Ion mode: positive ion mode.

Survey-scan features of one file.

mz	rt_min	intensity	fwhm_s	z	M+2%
977.562	17.81	7.2e2	4	-	-
142.992	17.81	5.6e2	3	-	-
758.577	17.81	5.4e2	2	1	-
613.485	17.81	4.4e2	4	1	21
114.960	17.81	4.3e2	3	-	-
570.513	17.81	3.9e2	2	-	-
834.496	17.81	3.3e2	2	-	-
954.628	17.81	3.1e2	3	-	-
1041.521	17.81	2.5e2	3	1	-
100.507	17.82	1.1e3	6	-	-
291.890	17.82	8.3e2	2	-	-
250.863	17.82	8.1e2	2	-	-
111.019	17.82	7.6e2	4	-	-
497.252	17.82	7.0e2	3	2	-
139.988	17.82	6.9e2	4	-	-
252.859	17.82	6.7e2	2	-	-
293.886	17.82	6.2e2	2	1	47
498.252	17.82	4.8e2	3	2	-
141.986	17.82	3.9e2	2	-	-
112.018	17.82	3.9e2	4	-	-
659.365	17.82	3.9e2	3	-	-
394.740	17.82	2.6e2	2	2	-
101.509	17.82	2.6e2	4	-	-
370.799	17.82	2.3e2	2	-	-
101.012	17.82	2.3e2	4	-	-
143.957	17.83	1.2e3	4	-	-
184.984	17.83	1.1e3	4	-	-
115.961	17.83	8.1e2	2	-	-
145.956	17.83	7.5e2	3	-	-
117.961	17.83	5.4e2	4	1	25
138.979	17.83	5.1e2	5	-	-
140.995	17.83	5.1e2	5	-	-
133.978	17.83	2.7e2	3	-	-
100.961	17.83	2.1e2	4	-	-
182.965	17.84	4.7e2	6	1	-
137.967	17.84	2.6e2	9	-	-
125.968	17.84	2.5e2	8	-	-
100.014	17.84	2.2e2	8	-	-
115.966	17.86	6.0e2	12	-	-
154.970	17.87	4.0e2	10	-	-
